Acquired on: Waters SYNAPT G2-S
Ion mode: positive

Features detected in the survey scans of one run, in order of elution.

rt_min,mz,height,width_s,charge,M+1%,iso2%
20.81,804.230,2.0e2,23,-,-,-
20.82,373.179,2.1e2,34,-,-,-
20.82,356.061,2.1e2,8,-,-,-
20.84,170.128,3.0e2,25,-,-,-
20.84,338.969,2.9e2,10,-,-,-
20.84,221.082,2.4e2,11,-,-,-
20.86,169.131,3.9e2,20,-,-,-
20.86,333.058,3.0e2,8,-,-,-
20.86,195.184,2.1e2,15,-,-,-
20.86,837.217,2.0e2,7,-,-,-
20.88,782.146,4.4e2,6,-,-,-
20.89,398.967,2.4e2,7,-,-,-
20.89,332.938,1.9e2,5,-,-,-
20.91,801.243,6.1e2,7,-,-,-
20.91,803.239,3.3e2,11,-,-,-
20.91,414.955,2.5e2,11,-,-,-
20.91,297.044,2.3e2,8,-,-,-
20.93,182.188,5.2e2,5,-,-,-
20.93,403.405,2.9e2,17,-,-,-
20.93,633.105,2.7e2,14,-,-,-
20.93,787.232,2.5e2,7,-,-,-
20.93,226.105,2.4e2,13,-,-,-
20.93,332.994,2.0e2,17,-,-,-
20.93,837.241,1.9e2,6,-,-,-
20.94,281.085,3.6e2,11,-,-,-
20.94,266.994,2.7e2,22,-,-,-
20.94,277.101,2.1e2,16,-,-,-
20.96,528.512,4.0e2,7,-,-,-
20.96,394.434,2.6e2,20,-,-,-
20.96,198.973,2.0e2,16,-,-,-
20.96,326.963,1.9e2,8,-,-,-
20.99,307.053,2.3e2,10,-,-,-
20.99,253.224,2.2e2,22,-,-,-
20.99,360.948,2.1e2,6,-,-,-
21.01,150.111,2.1e2,14,-,-,-
21.02,837.231,2.6e2,15,-,-,-
21.02,329.029,2.0e2,16,-,-,-
21.04,262.979,5.1e2,11,-,-,-
21.04,522.592,3.7e2,16,-,-,-
21.04,420.961,2.2e2,8,-,-,-
21.04,332.932,2.0e2,7,-,-,-
21.04,725.211,1.9e2,14,-,-,-
21.06,631.104,3.6e2,12,-,-,-
21.06,230.136,2.7e2,13,-,-,-
21.09,530.514,3.4e2,6,-,-,-
21.09,522.587,3.0e2,4,-,-,-
21.09,637.294,2.2e2,9,-,-,-
21.11,368.419,3.1e2,8,-,-,-
21.11,472.442,2.7e2,9,-,-,-
21.11,663.443,2.0e2,14,-,-,-
21.11,371.062,1.9e2,11,-,-,-
21.13,356.070,3.1e2,8,-,-,-
21.13,101.007,3.0e2,26,-,-,-
21.13,335.334,2.6e2,9,-,-,-
21.13,306.304,2.3e2,10,-,-,-
21.14,415.029,5.6e2,34,-,-,-
21.14,837.222,3.3e2,17,-,-,-
21.16,332.352,2.1e2,13,-,-,-
21.16,306.301,2.1e2,17,-,-,-
21.18,788.215,2.3e2,15,-,-,-
21.18,357.065,2.1e2,7,-,-,-
21.20,503.100,4.4e2,18,-,-,-
21.20,571.594,3.3e2,6,-,-,-
21.20,488.508,2.6e2,10,-,-,-
21.20,400.978,2.0e2,8,-,-,-
21.20,169.965,1.9e2,20,-,-,-
21.21,338.968,2.8e2,12,-,-,-
21.21,398.969,2.1e2,11,-,-,-
21.23,143.038,2.8e2,29,-,-,-
21.26,803.236,3.6e2,19,1,70,-
21.28,225.006,4.6e2,25,-,-,-
21.28,418.238,3.3e2,13,-,-,-
21.28,165.111,2.4e2,16,-,-,-
21.29,782.148,3.4e2,5,-,-,-
21.29,326.960,2.5e2,39,-,-,-
21.29,360.334,2.2e2,23,-,-,-
21.29,637.461,1.9e2,7,-,-,-
21.29,199.177,1.9e2,13,-,-,-
21.31,708.121,5.9e2,43,1,58,-
21.31,786.221,4.6e2,26,1,66,-
21.31,500.472,2.8e2,13,-,-,-
21.31,429.084,2.6e2,8,-,-,-
21.31,837.236,2.6e2,15,-,-,-
21.31,230.136,2.4e2,8,-,-,-
21.33,504.102,2.6e2,45,-,-,-
21.33,332.956,2.5e2,5,-,-,-
21.33,633.101,2.2e2,17,-,-,-
21.34,281.087,4.3e2,29,-,-,-
21.34,408.355,2.1e2,15,-,-,-
21.36,516.534,5.6e2,14,-,-,-
21.36,327.375,3.3e2,4,-,-,-
21.38,242.982,3.7e2,16,-,-,-
21.38,416.031,2.2e2,24,-,-,-
21.38,417.028,2.0e2,15,-,-,-
21.38,277.100,2.0e2,29,-,-,-
21.40,763.210,4.0e2,15,-,-,-
21.40,294.924,2.6e2,9,-,-,-
21.40,199.180,1.9e2,11,-,-,-
21.41,725.218,3.3e2,5,1,64,-
21.41,688.176,3.2e2,8,-,-,-
21.41,552.628,2.7e2,28,-,-,-
21.41,266.995,2.5e2,10,-,-,-
21.41,342.014,2.3e2,47,-,-,-
21.41,374.374,2.2e2,18,-,-,-
21.41,321.127,2.2e2,18,-,-,-
21.41,663.443,2.0e2,23,-,-,-
21.43,285.333,5.4e2,8,-,-,-
21.43,786.227,2.3e2,6,-,-,-
21.45,836.236,5.2e2,10,-,-,-
21.46,538.157,5.3e2,32,-,-,-
21.46,278.950,3.1e2,31,-,-,-
21.46,502.490,2.9e2,15,-,-,-
21.46,139.121,2.2e2,39,-,-,-
21.46,430.438,2.0e2,11,-,-,-
21.48,637.298,3.4e2,9,-,-,-
21.48,785.231,2.8e2,14,-,-,-
21.48,209.170,2.8e2,44,-,-,-
21.48,136.939,2.5e2,26,-,-,-
21.50,376.927,2.3e2,78,-,-,-
21.50,763.195,2.1e2,8,-,-,-
21.53,528.509,5.0e2,12,-,-,-
21.53,312.358,2.6e2,17,-,-,-
21.54,542.558,4.0e2,21,-,-,-
21.54,787.214,3.6e2,10,-,-,-
21.54,631.099,3.1e2,9,-,-,-
21.54,489.048,1.9e2,50,-,-,-
21.56,570.596,2.1e2,11,-,-,-
21.58,706.115,4.1e2,15,-,-,-
21.58,389.389,3.4e2,10,-,-,-
21.58,158.976,2.0e2,35,-,-,-
21.60,258.276,5.5e2,20,-,-,-
21.60,689.188,2.9e2,20,-,-,-
21.60,176.951,2.8e2,7,-,-,-
21.61,531.528,2.5e2,7,-,-,-
21.61,782.128,2.4e2,4,-,-,-
21.61,374.339,2.0e2,11,-,-,-
21.63,306.303,2.4e2,16,-,-,-
21.63,344.980,2.1e2,13,-,-,-
21.65,335.339,3.4e2,8,-,-,-
21.65,182.080,2.1e2,17,-,-,-
21.66,788.223,2.0e2,24,-,-,-
21.68,326.963,2.9e2,17,-,-,-
21.68,409.178,2.6e2,4,-,-,-
21.68,727.218,2.3e2,8,-,-,-
21.68,710.199,2.0e2,6,-,-,-
21.70,783.142,2.9e2,33,-,-,-
21.70,165.112,2.3e2,7,-,-,-
21.70,408.358,2.0e2,31,-,-,-
21.73,429.080,3.0e2,10,-,-,-
21.73,420.967,2.0e2,9,-,-,-
21.75,836.218,4.7e2,14,-,-,-
21.75,226.180,3.2e2,12,-,-,-
21.75,277.102,2.5e2,10,-,-,-
21.75,784.128,2.1e2,8,-,-,-
21.75,307.056,2.0e2,8,-,-,-
21.77,414.949,1.9e2,22,-,-,-
21.80,282.049,2.8e2,10,-,-,-
21.80,803.224,2.4e2,17,-,-,-
21.81,180.976,2.6e2,16,-,-,-
21.81,260.954,2.3e2,9,-,-,-
21.83,836.239,3.0e2,12,-,-,-
21.83,394.435,2.8e2,8,-,-,-
21.83,637.295,2.2e2,9,-,-,-
21.85,783.130,3.2e2,9,-,-,-
21.85,281.089,3.1e2,9,-,-,-
21.85,725.220,2.9e2,50,-,-,-
21.85,329.028,2.7e2,11,-,-,-
21.86,420.963,3.0e2,39,-,-,-
21.88,338.963,5.6e2,34,-,-,-
21.88,571.594,2.8e2,14,-,-,-
21.88,240.229,2.8e2,24,-,-,-
21.88,242.281,2.4e2,29,-,-,-
21.90,522.585,2.7e2,8,-,-,-
21.90,726.226,2.5e2,14,-,-,-
21.92,522.591,3.7e2,71,-,-,-
21.92,144.101,3.5e2,7,-,-,-
21.92,614.178,2.9e2,22,-,-,-
21.92,357.063,2.5e2,22,-,-,-
21.93,460.472,5.9e2,17,-,-,-
21.93,209.169,3.1e2,23,-,-,-
21.93,294.926,2.5e2,22,-,-,-
21.95,552.624,2.8e2,10,-,-,-
21.95,416.032,2.2e2,24,-,-,-
21.95,187.124,2.0e2,19,-,-,-
21.97,373.179,2.1e2,9,-,-,-
21.98,241.984,4.6e2,12,-,-,-
21.98,363.370,3.2e2,15,-,-,-
21.98,348.323,2.7e2,15,-,-,-
21.98,221.082,2.5e2,35,-,-,-
21.98,782.127,2.5e2,16,-,-,-
21.98,708.128,2.5e2,11,-,-,-
21.98,142.975,2.2e2,17,-,-,-
22.00,802.227,3.0e2,10,-,-,-
22.00,332.351,2.3e2,5,-,-,-
22.02,837.227,3.1e2,30,1,38,-
22.04,552.631,1.9e2,9,-,-,-
22.04,174.088,1.9e2,8,-,-,-
22.06,356.068,3.8e2,23,-,-,-
22.06,335.337,3.6e2,7,-,-,-
22.06,787.217,3.5e2,18,-,-,-
22.06,165.111,2.0e2,18,-,-,-
22.06,139.121,1.9e2,32,-,-,-
22.06,157.973,1.9e2,12,-,-,-
22.08,217.102,3.7e2,5,-,-,-
22.08,430.438,2.1e2,14,-,-,-
22.10,111.091,2.4e2,15,-,-,-
22.12,403.407,2.8e2,23,-,-,-
22.12,625.907,2.6e2,9,-,-,-
22.12,632.108,2.4e2,17,-,-,-
22.12,324.983,2.2e2,24,-,-,-
22.12,679.433,1.9e2,14,-,-,-
22.13,402.406,4.4e2,16,-,-,-
22.13,277.100,1.9e2,14,-,-,-
22.15,707.128,5.9e2,11,-,-,-
22.18,637.297,2.3e2,27,-,-,-
22.20,570.592,5.4e2,26,-,-,-
22.20,169.132,3.7e2,36,-,-,-
22.20,283.045,2.4e2,15,-,-,-
22.20,709.121,2.3e2,14,-,-,-
22.20,727.219,2.0e2,13,-,-,-
22.22,516.534,6.2e2,17,-,-,-
22.22,786.223,4.2e2,7,-,-,-
22.22,409.178,2.2e2,50,-,-,-
22.22,417.030,2.2e2,12,-,-,-
22.24,500.474,2.8e2,15,-,-,-
22.24,333.064,2.3e2,15,-,-,-
22.24,531.523,2.2e2,14,-,-,-
22.24,357.064,2.2e2,32,-,-,-
22.25,429.084,4.0e2,40,-,-,-
22.25,504.102,2.5e2,14,-,-,-
22.25,663.446,2.1e2,9,-,-,-
22.27,181.168,4.3e2,22,-,-,-
22.27,440.173,2.5e2,13,-,-,-
22.27,213.113,2.1e2,8,-,-,-
22.29,708.127,3.7e2,13,-,-,-
22.29,787.227,2.4e2,11,-,-,-
22.29,784.138,2.0e2,25,-,-,-
22.30,423.195,3.3e2,9,-,-,-
22.30,400.980,2.7e2,7,-,-,-
22.33,130.158,3.4e2,31,-,-,-
22.33,310.198,2.4e2,26,-,-,-
22.33,312.357,2.3e2,16,-,-,-
22.33,139.121,2.1e2,9,-,-,-
22.35,836.219,5.0e2,7,-,-,-
22.35,762.197,3.4e2,17,-,-,-
22.35,688.176,2.5e2,4,-,-,-
22.35,226.105,1.9e2,20,-,-,-
22.37,783.137,3.0e2,38,-,-,-
22.37,212.236,2.6e2,20,-,-,-
22.37,423.469,2.0e2,18,-,-,-
22.38,247.027,3.5e2,8,-,-,-
22.38,782.151,2.3e2,7,-,-,-
22.40,538.153,5.3e2,17,-,-,-
22.40,786.223,4.5e2,12,-,-,-
22.40,356.060,2.4e2,10,-,-,-
22.40,294.926,2.4e2,15,-,-,-
22.40,552.628,2.0e2,15,-,-,-
22.42,803.231,4.9e2,7,-,-,-
22.42,374.374,2.8e2,25,-,-,-
22.42,503.095,2.0e2,15,-,-,-
22.44,502.483,2.4e2,9,-,-,-
22.44,375.093,2.3e2,21,-,-,-
22.45,782.129,4.9e2,9,-,-,-
22.45,145.027,2.0e2,20,-,-,-
22.47,785.217,3.6e2,15,-,-,-
22.47,344.980,2.1e2,38,-,-,-
22.49,360.952,3.4e2,8,-,-,-
22.49,519.131,2.6e2,23,-,-,-
22.49,332.352,2.3e2,9,-,-,-
22.50,460.473,3.8e2,16,-,-,-
22.50,613.180,3.7e2,8,-,-,-
22.52,262.977,4.1e2,11,-,-,-
22.52,116.985,2.2e2,24,-,-,-
22.56,171.147,2.9e2,53,-,-,-
22.56,375.210,2.3e2,12,-,-,-
22.56,142.974,2.1e2,8,-,-,-
22.57,363.373,2.0e2,13,-,-,-
22.60,165.111,2.0e2,14,-,-,-
22.60,373.181,2.0e2,22,-,-,-
22.62,528.507,5.7e2,12,-,-,-
22.62,247.002,2.5e2,9,-,-,-
22.62,306.303,2.4e2,22,-,-,-
22.62,430.434,2.2e2,14,-,-,-
22.64,357.009,1.9e2,22,-,-,-
22.65,170.127,2.9e2,19,-,-,-
22.65,332.303,2.1e2,21,-,-,-
22.65,144.100,1.9e2,29,-,-,-
22.67,392.241,3.3e2,21,-,-,-
22.67,408.357,3.0e2,23,-,-,-
22.67,169.964,2.2e2,17,-,-,-
22.67,149.023,1.9e2,6,-,-,-
22.69,474.460,4.0e2,7,-,-,-
22.69,689.189,3.0e2,43,-,-,-
22.69,365.151,2.4e2,14,-,-,-
22.69,191.053,2.0e2,12,-,-,-
22.71,615.395,2.6e2,19,-,-,-
22.71,539.158,2.0e2,16,-,-,-
22.71,786.231,2.0e2,10,-,-,-
22.71,402.092,1.9e2,55,-,-,-
22.72,460.472,4.4e2,24,-,-,-
22.72,241.987,3.4e2,20,-,-,-
22.72,230.136,3.0e2,19,-,-,-
22.72,143.040,2.9e2,14,-,-,-
22.72,242.281,2.7e2,25,-,-,-
22.72,637.292,2.0e2,22,-,-,-
22.72,285.037,1.9e2,11,-,-,-
22.74,212.234,3.3e2,25,-,-,-
22.74,226.009,2.1e2,22,-,-,-
22.76,429.083,3.1e2,9,-,-,-
22.76,360.949,2.6e2,8,-,-,-
22.76,266.996,2.5e2,47,-,-,-
22.77,214.251,2.0e2,15,-,-,-
22.79,542.559,3.5e2,16,-,-,-
22.79,571.592,2.8e2,22,-,-,-
22.81,401.209,3.9e2,13,-,-,-
22.81,326.962,2.4e2,20,-,-,-
22.83,837.238,3.2e2,13,-,-,-
22.83,269.018,2.2e2,9,-,-,-
22.84,530.530,2.5e2,9,-,-,-
22.84,346.342,2.2e2,5,-,-,-
22.84,453.203,2.1e2,14,-,-,-
22.84,394.431,2.1e2,12,-,-,-
22.84,502.496,2.0e2,16,-,-,-
22.84,375.094,1.9e2,12,-,-,-
22.87,422.466,3.5e2,49,-,-,-
22.87,242.981,3.1e2,25,-,-,-
22.89,145.025,2.6e2,18,-,-,-
22.89,280.094,2.2e2,11,-,-,-
22.89,174.088,2.2e2,11,-,-,-
22.91,101.007,4.1e2,12,-,-,-
22.91,376.353,3.4e2,40,-,-,-
22.92,101.948,3.5e2,15,-,-,-
22.92,522.594,2.4e2,13,-,-,-
22.92,837.218,1.9e2,10,-,-,-
22.94,785.210,2.9e2,12,-,-,-
22.96,802.246,4.7e2,9,-,-,-
22.96,543.561,2.6e2,16,-,-,-
22.96,440.169,2.0e2,18,-,-,-
22.97,528.510,2.8e2,11,-,-,-
22.97,133.063,2.4e2,7,-,-,-
22.97,552.634,2.0e2,9,-,-,-
22.99,348.323,3.2e2,8,-,-,-
22.99,221.082,2.9e2,24,-,-,-
22.99,324.983,2.6e2,24,-,-,-
22.99,542.552,2.0e2,9,-,-,-
23.01,614.173,4.2e2,8,-,-,-
23.01,332.918,2.7e2,8,-,-,-
23.01,374.338,2.6e2,6,-,-,-
23.01,277.102,2.5e2,18,-,-,-
23.03,782.140,6.3e2,51,1,46,-
23.03,356.066,3.6e2,16,-,-,-
23.03,637.962,2.2e2,16,-,-,-
23.03,389.090,1.9e2,10,-,-,-
23.04,366.405,3.5e2,31,-,-,-
23.04,803.235,3.3e2,33,-,-,-
23.04,528.500,3.1e2,15,-,-,-
23.04,725.226,2.8e2,12,-,-,-
23.04,375.091,2.7e2,18,-,-,-
23.04,591.380,2.3e2,23,-,-,-
23.06,637.297,2.2e2,24,-,-,-
23.06,663.444,2.0e2,21,-,-,-
23.08,360.957,2.8e2,4,-,-,-
23.08,503.328,2.1e2,11,-,-,-
23.08,539.156,2.0e2,8,-,-,-
23.09,522.590,4.5e2,8,-,-,-
23.09,285.039,2.6e2,20,-,-,-
23.09,227.005,2.3e2,10,-,-,-
23.09,174.088,1.9e2,12,-,-,-
23.11,570.588,5.2e2,50,-,-,-
23.11,209.171,3.6e2,22,-,-,-
23.11,365.154,2.5e2,25,-,-,-
23.11,332.357,2.2e2,15,-,-,-
23.11,145.026,2.0e2,38,-,-,-
23.11,169.964,2.0e2,19,-,-,-
23.16,708.122,4.3e2,26,1,56,-
23.16,552.628,3.6e2,15,-,-,-
23.16,327.376,2.8e2,13,-,-,-
23.16,247.028,2.8e2,43,-,-,-
23.17,262.979,4.1e2,8,-,-,-
23.17,416.032,3.4e2,18,-,-,-
23.17,708.112,3.1e2,10,-,-,-
23.17,136.939,2.3e2,20,-,-,-
23.19,530.522,4.6e2,7,-,-,-
23.19,785.231,3.3e2,6,-,-,-
23.19,417.030,2.4e2,22,-,-,-
23.19,165.111,1.9e2,29,-,-,-
23.21,631.105,3.6e2,13,1,54,-
23.21,344.978,2.9e2,14,-,-,-
23.21,306.303,2.7e2,29,-,-,-
23.21,502.485,2.4e2,5,-,-,-
23.21,280.093,2.3e2,9,-,-,-
23.21,158.977,2.2e2,14,-,-,-
23.21,440.171,2.1e2,15,-,-,-
23.23,613.166,6.1e2,14,-,-,-
23.23,169.131,4.6e2,35,-,-,-
23.23,500.474,3.1e2,45,-,-,-
23.23,531.526,2.9e2,15,-,-,-
23.23,101.949,2.4e2,13,-,-,-
23.23,539.154,2.0e2,16,-,-,-
23.24,423.193,4.9e2,52,-,-,-
